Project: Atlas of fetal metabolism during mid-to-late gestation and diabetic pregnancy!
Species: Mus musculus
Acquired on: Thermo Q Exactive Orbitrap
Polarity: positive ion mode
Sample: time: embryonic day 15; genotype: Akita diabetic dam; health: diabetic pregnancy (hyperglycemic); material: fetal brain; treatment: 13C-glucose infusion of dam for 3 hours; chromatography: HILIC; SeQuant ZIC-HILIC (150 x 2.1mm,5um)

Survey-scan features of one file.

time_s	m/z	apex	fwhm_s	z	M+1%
623	121.0688	7.0e3	13	-	-
626	142.9383	8.2e4	20	-	-
626	137.9830	3.1e4	13	-	-
626	164.9203	2.2e4	17	-	-
626	176.9612	2.2e4	20	-	-
626	158.9122	1.5e4	13	-	-
626	106.0500	6.2e3	17	-	-
630	104.0965	1.2e5	24	-	-
630	338.0296	8.8e3	13	-	-
630	290.0717	8.5e3	37	-	-
630	277.0314	7.0e3	17	-	-
633	104.1192	1.2e5	33	-	-
633	257.1518	3.0e4	20	-	-
633	569.9526	1.4e4	27	-	-
633	116.1072	6.5e3	31	-	-
637	506.9573	1.4e5	27	1	11
637	547.9706	1.2e5	23	1	30
637	523.9706	7.6e4	27	1	25
637	117.1023	5.4e4	27	-	-
637	265.1112	4.3e4	37	-	-
637	466.0124	4.1e4	23	-	-
637	506.9427	3.9e4	23	-	-
637	563.9481	2.5e4	27	-	-
637	561.9683	2.0e4	20	-	-
637	524.9556	1.9e4	24	-	-
637	506.0147	1.7e4	20	-	-
637	152.0559	9.9e3	20	-	-
637	397.1640	9.2e3	17	-	-
637	264.0532	9.1e3	31	-	-
637	171.0529	8.5e3	107	-	-
637	216.1228	6.1e3	41	-	-
640	213.0706	1.4e5	17	-	-
640	193.0340	5.8e4	17	-	-
640	214.0741	5.7e4	17	-	-
640	256.0297	3.6e4	24	-	-
640	528.9407	3.1e4	27	-	-
640	297.1003	2.9e4	20	-	-
640	298.1037	2.9e4	20	-	-
640	564.9972	2.9e4	27	-	-
640	147.0286	2.8e4	17	-	-
640	194.0374	2.7e4	17	-	-
640	205.1293	1.8e4	24	-	-
640	175.0235	1.7e4	17	-	-
640	215.0772	1.6e4	13	-	-
640	522.9315	1.5e4	20	-	-
640	225.0796	1.4e4	17	-	-
640	254.0866	1.3e4	14	-	-
640	541.9809	1.2e4	24	-	-
640	81.0175	1.0e4	120	-	-
640	508.9418	9.8e3	17	-	-
640	202.1070	9.5e3	123	-	-
640	97.0281	9.1e3	17	-	-
643	218.0258	2.3e5	24	-	-
643	230.9898	1.5e5	24	-	-
643	219.0294	9.0e4	24	1	25
643	212.1788	8.1e4	20	-	-
643	232.9965	8.0e4	24	-	-
643	231.9930	7.3e4	24	-	-
643	297.0561	7.1e4	27	-	-
643	296.0970	5.8e4	20	-	-
643	409.0489	4.3e4	17	-	-
643	299.0626	4.2e4	24	-	-
643	606.0828	3.9e4	20	1	42
643	298.0594	3.8e4	27	-	-
643	410.0521	3.5e4	13	-	-
643	224.0760	3.5e4	20	-	-
643	408.0456	3.4e4	17	-	-
643	407.0421	3.4e4	13	-	-
643	233.9997	3.4e4	24	-	-
643	368.0402	3.2e4	20	-	-
643	250.0375	3.0e4	54	-	-
643	212.0546	2.8e4	64	-	-
643	238.0917	2.8e4	24	-	-
643	411.0556	2.1e4	13	-	-
643	258.0363	2.1e4	17	-	-
643	300.0658	1.8e4	23	-	-
643	609.0926	1.7e4	17	-	-
643	226.0825	1.7e4	17	-	-
643	608.0894	1.7e4	17	-	-
643	257.0330	1.7e4	20	-	-
643	698.9694	1.7e4	13	-	-
643	240.0981	1.6e4	20	-	-
643	274.0400	1.6e4	20	-	-
643	278.0114	1.5e4	34	-	-
643	149.0353	1.4e4	13	-	-
643	235.0033	1.4e4	20	-	-
643	363.1390	1.4e4	17	-	-
643	299.1070	1.3e4	13	-	-
643	612.1035	1.3e4	13	-	-
643	385.0668	1.3e4	14	-	-
643	232.9878	1.2e4	20	-	-
643	239.0952	1.2e4	20	-	-
643	270.1805	1.2e4	116	-	-
643	412.0586	1.0e4	13	-	-
643	299.0535	9.8e3	13	-	-
643	426.1031	9.2e3	14	-	-
643	364.1421	8.9e3	13	-	-
643	276.0466	8.5e3	13	-	-
643	252.0444	7.9e3	47	-	-
643	112.0507	7.4e3	113	-	-
643	118.1004	7.2e3	54	-	-
643	204.0863	6.3e3	27	-	-
647	132.0767	1.3e5	85	-	-
647	264.0709	6.1e4	20	-	-
647	236.9978	4.6e4	34	-	-
647	286.0528	2.9e4	17	-	-
647	239.0043	2.5e4	34	-	-
647	238.0011	2.3e4	41	-	-
647	212.1393	1.9e4	27	-	-
647	240.0078	1.1e4	23	-	-
647	256.0424	1.0e4	20	-	-
647	134.0811	7.6e3	93	-	-
647	252.9717	7.5e3	17	-	-
647	280.0181	7.4e3	20	-	-
650	406.1447	7.0e4	17	-	-
650	347.0226	1.8e4	30	-	-
650	345.0157	1.1e4	17	-	-
650	104.0825	1.1e4	109	-	-
650	363.9876	1.0e4	31	-	-
650	313.0333	9.2e3	17	-	-
650	192.1592	6.4e3	20	-	-
654	341.0024	8.7e4	30	1	26
654	322.9918	2.2e4	27	-	-
654	344.0126	2.2e4	30	-	-
654	251.0407	9.3e3	47	-	-
654	369.0046	6.8e3	13	-	-
654	392.2865	6.6e3	41	-	-
657	483.9908	1.9e5	23	1	10
657	505.9575	3.0e4	31	-	-
657	189.1306	2.3e4	13	-	-
657	189.1870	2.1e4	20	-	-
657	189.2280	2.0e4	20	-	-
657	103.0870	1.9e4	37	-	-
657	189.1526	1.8e4	20	-	-
657	190.1567	1.5e4	20	-	-
657	546.9859	1.5e4	24	-	-
657	522.9870	1.3e4	28	-	-
657	527.0327	1.3e4	20	-	-
657	365.9943	9.0e3	17	-	-
657	157.0857	7.6e3	41	-	-
657	364.9910	7.6e3	27	-	-
657	217.1793	7.3e3	117	-	-
657	258.9795	6.8e3	27	-	-
657	131.1066	6.5e3	38	-	-
660	306.0924	2.0e5	17	1	11
660	328.0742	1.1e5	17	1	11
660	298.1867	5.9e4	31	1	13
660	372.0343	4.2e4	24	-	-
660	344.0482	2.6e4	17	-	-
660	340.0622	2.1e4	23	-	-
660	263.0867	1.5e4	13	-	-
660	409.1553	1.4e4	13	-	-
660	539.1616	1.4e4	17	-	-
660	527.9402	1.1e4	27	-	-
664	306.0747	1.5e5	17	1	11
664	175.1439	2.8e4	24	-	-
664	505.9730	2.7e4	27	-	-
664	328.0574	1.7e4	17	-	-
664	387.1390	1.2e4	31	-	-
664	253.1469	6.5e3	34	-	-
667	464.0802	5.4e4	20	-	-
667	133.1138	3.2e4	17	-	-
667	465.0837	3.2e4	14	-	-
667	344.1840	2.9e4	24	-	-
667	466.0868	2.2e4	17	-	-
667	206.0550	7.6e3	83	-	-
667	189.1230	7.3e3	93	-	-
667	215.1635	7.2e3	89	-	-
667	253.1794	6.8e3	100	-	-
667	213.1208	6.6e3	17	-	-
667	128.1070	6.6e3	14	-	-
667	187.1075	6.3e3	73	-	-
667	133.0607	5.7e3	31	-	-
670	424.1010	6.2e4	21	1	31
670	163.1075	2.6e4	28	-	-
670	177.0608	1.3e4	24	-	-
670	177.0862	6.5e3	24	-	-
670	256.1752	5.2e3	21	-	-
674	112.0871	6.1e4	200	-	-
674	136.1071	4.8e4	28	-	-
674	155.0788	3.9e4	28	-	-
674	133.0556	3.8e4	17	-	-
674	133.1152	2.1e4	28	-	-
674	133.0918	2.0e4	24	-	-
674	133.0929	1.6e4	24	-	-
674	137.1103	1.5e4	21	-	-
674	133.1012	1.3e4	28	-	-
674	332.0529	1.0e4	120	-	-
674	133.0905	7.1e3	24	-	-
674	274.2733	6.2e3	83	-	-
677	133.1374	2.7e4	28	-	-
677	134.0943	2.1e4	28	-	-
677	158.9219	1.2e4	83	-	-
677	119.0808	8.2e3	17	-	-
677	240.9246	8.0e3	76	-	-
677	262.9065	7.9e3	62	-	-
677	260.0101	5.9e3	59	-	-
677	245.1491	5.9e3	24	-	-
677	227.1385	5.2e3	45	-	-
681	142.9479	8.3e4	86	-	-
681	217.9497	1.6e4	83	-	-
681	214.6464	1.0e4	24	-	-
681	242.9065	8.0e3	66	-	-
681	300.8908	5.2e3	24	-	-
684	185.1283	4.7e4	24	-	-
684	223.9540	1.0e4	66	-	-
684	274.0564	8.2e3	59	-	-
684	242.9989	8.0e3	69	-	-
684	81.0453	5.8e3	72	-	-
684	78.9562	5.0e3	17	-	-
688	369.2488	1.6e5	28	1	19
688	100.1124	1.5e5	45	1	7
688	362.9844	3.7e4	28	-	-
688	179.1283	3.2e4	31	-	-
688	203.0063	1.9e4	89	-	-
688	384.9665	1.2e4	35	-	-
688	190.9571	6.4e3	56	-	-
688	227.2000	4.5e3	14	-	-
691	598.0670	1.2e5	21	1	30
691	358.0291	6.1e4	21	-	-
691	603.0228	4.0e4	21	1	28
691	405.0085	2.7e4	21	-	-
691	601.0768	2.2e4	21	1	44
691	604.0870	1.6e4	17	-	-
691	625.0046	1.4e4	17	-	-
691	406.1449	1.3e4	14	-	-
691	422.0348	1.2e4	17	-	-
691	157.1222	8.4e3	123	-	-
691	115.0756	7.2e3	31	-	-
691	200.2007	6.1e3	55	-	-
691	244.9324	5.0e3	56	-	-
695	357.2487	1.6e5	28	1	18
695	499.0789	1.8e4	17	-	-
695	232.1650	7.2e3	17	-	-
695	192.1592	6.8e3	73	-	-
695	173.1364	6.6e3	117	-	-
695	152.0704	5.8e3	24	-	-
698	161.1069	2.8e4	31	-	-
698	581.0034	1.3e4	28	-	-
698	218.1497	8.2e3	17	-	-
698	561.9431	7.6e3	20	-	-
698	421.3207	7.1e3	62	-	-
698	177.0544	7.0e3	110	-	-
698	178.9860	5.7e3	69	-	-
698	198.0070	5.6e3	42	-	-
698	184.1331	5.4e3	24	-	-
702	523.9969	1.5e5	28	1	14
702	372.2154	9.1e4	24	1	17
702	144.1017	3.1e4	38	-	-
702	563.9762	2.8e4	28	-	-
702	545.9813	2.7e4	31	-	-
702	205.0922	2.5e4	24	-	-
702	243.1573	2.1e4	31	-	-
702	562.9927	1.7e4	28	-	-
702	586.9933	1.5e4	31	-	-
702	585.9586	1.1e4	21	-	-
702	277.0942	9.8e3	90	-	-
702	116.1072	9.8e3	63	-	-
702	354.0350	9.5e3	83	-	-
702	118.0513	7.8e3	59	-	-
702	567.9609	7.7e3	20	-	-
702	220.1817	7.0e3	113	-	-
702	415.2103	6.0e3	42	-	-
702	210.1852	5.7e3	24	-	-
702	118.0820	5.0e3	52	-	-
705	183.1102	5.9e4	28	-	-
705	161.1815	4.1e4	21	-	-
705	161.1491	3.4e4	17	-	-
705	161.1054	3.4e4	20	-	-
705	162.1253	2.9e4	28	-	-
705	161.1226	2.8e4	24	-	-
705	161.1352	2.8e4	28	-	-
705	161.0732	2.7e4	28	-	-
705	162.9288	1.9e4	73	-	-
705	161.1339	1.3e4	31	-	-
705	188.1390	1.3e4	21	-	-
705	164.1279	1.1e4	38	-	-
705	161.1372	1.0e4	24	-	-
705	291.0680	9.0e3	83	-	-
705	281.0867	8.6e3	17	-	-
705	205.1181	7.9e3	38	-	-
705	410.0300	6.7e3	21	-	-
705	423.1819	5.9e3	13	-	-
705	268.1034	5.5e3	21	-	-
708	212.0144	5.3e4	24	-	-
708	256.0585	1.9e4	76	-	-
708	254.1608	1.1e4	38	-	-
708	239.9318	8.1e3	69	-	-
708	167.1065	7.1e3	99	-	-
708	185.9902	7.1e3	69	-	-
708	186.9117	6.3e3	56	-	-
708	150.0582	5.6e3	28	-	-
712	220.9248	2.5e4	89	-	-
712	400.8866	1.2e4	63	-	-
712	319.1602	1.1e4	24	-	-
712	163.0325	1.1e4	73	-	-
712	198.9430	1.1e4	72	-	-
712	212.0331	1.0e4	69	-	-
712	322.9093	9.1e3	66	-	-
712	180.9037	8.1e3	66	-	-
712	290.0339	7.8e3	59	-	-
712	160.1079	7.3e3	62	-	-
712	184.9198	6.8e3	52	-	-
712	487.2120	6.6e3	14	-	-
712	432.8858	6.6e3	59	-	-
712	183.9745	6.4e3	72	-	-
712	402.8753	5.9e3	21	-	-
712	226.1795	5.6e3	49	-	-
715	144.9273	3.1e4	76	-	-
715	203.9555	1.6e4	76	-	-
715	218.9838	1.6e4	89	-	-
715	120.9723	1.5e4	73	-	-
715	203.0524	1.3e4	76	-	-
715	207.1335	1.2e4	38	-	-
715	396.9153	1.0e4	66	-	-
715	162.9067	1.0e4	28	-	-
715	391.9597	1.0e4	73	-	-
715	375.9371	1.0e4	73	-	-
715	351.9366	9.6e3	49	-	-
715	346.9811	8.7e3	69	-	-
715	222.9205	7.0e3	49	-	-
715	221.0168	6.3e3	48	-	-
715	193.0016	5.5e3	31	-	-
715	153.1272	4.7e3	28	-	-
715	245.1490	4.6e3	14	-	-
719	325.1596	7.2e4	28	1	13
719	137.9837	2.6e4	86	-	-
719	168.9458	2.1e4	66	-	-
719	347.1415	1.5e4	28	-	-
719	297.9599	1.1e4	83	-	-
719	201.9726	9.5e3	69	-	-
719	275.0904	9.0e3	73	-	-
719	96.9576	8.1e3	69	-	-
719	219.9828	7.9e3	56	-	-
719	274.9934	7.8e3	62	-	-
719	118.0908	6.3e3	55	-	-
719	78.9562	5.4e3	14	-	-
719	140.0211	5.1e3	17	-	-
719	215.0761	5.0e3	21	-	-
723	193.0945	6.3e4	41	1	7
723	128.9535	6.3e4	76	-	-
723	261.1204	4.0e4	93	-	-
723	164.9298	3.7e4	83	-	-
723	202.9213	1.6e4	69	-	-
723	273.9594	9.0e3	73	-	-
723	313.9825	8.6e3	63	-	-
723	250.9938	7.5e3	56	-	-
723	136.9497	6.7e3	59	-	-
723	184.8888	6.2e3	17	-	-
723	370.9810	5.8e3	49	-	-
723	280.9832	5.4e3	38	-	-
723	128.1070	5.4e3	42	-	-
726	209.0686	3.4e4	35	-	-
726	122.0063	2.1e4	76	-	-
726	186.9438	1.7e4	59	-	-
726	203.1501	1.1e4	27	-	-
726	202.0682	9.2e3	28	-	-
726	378.9001	5.8e3	35	-	-
729	198.0008	9.2e3	76	-	-
733	157.0282	1.2e4	103	-	-
733	216.0662	8.8e3	103	-	-
733	252.0485	7.9e3	38	-	-
736	191.0764	2.3e5	13	-	-
736	84.0810	5.6e4	13	-	-
736	185.0684	5.2e4	13	-	-
736	231.0688	3.7e4	10	-	-
736	267.1122	3.5e4	17	-	-
736	251.1345	3.1e4	20	-	-
736	209.0745	3.0e4	23	-	-
736	226.0857	2.9e4	40	-	-
736	289.0528	2.9e4	13	-	-
736	236.0727	2.6e4	136	-	-
736	266.0782	2.2e4	13	-	-
736	147.1683	8.5e3	77	-	-
740	147.0948	1.5e5	20	-	-
740	315.1993	5.2e4	13	-	-
740	147.1222	4.4e4	27	-	-
740	337.1814	3.6e4	13	-	-
740	317.2176	3.5e4	27	-	-
740	399.1436	2.7e4	106	-	-
740	212.1112	2.3e4	66	-	-
740	423.1819	2.3e4	20	-	-
740	210.1082	2.2e4	49	-	-
740	315.1871	2.1e4	30	-	-
740	331.1641	1.9e4	17	-	-
740	251.0539	1.1e4	46	-	-
740	125.0379	1.0e4	120	-	-
740	150.0265	6.6e3	48	-	-
743	490.1639	1.8e5	30	1	16
743	212.0841	1.3e5	53	-	-
743	152.0471	1.1e5	888	-	-
743	129.1022	7.6e4	30	-	-
743	212.0590	6.4e4	17	-	-
743	512.1461	6.0e4	30	-	-
743	212.0810	5.0e4	49	-	-
743	710.2190	3.7e4	13	-	-
743	212.1360	3.5e4	46	-	-
743	204.1340	3.3e4	23	-	-
743	506.1278	3.2e4	30	-	-
743	212.0512	2.9e4	36	-	-
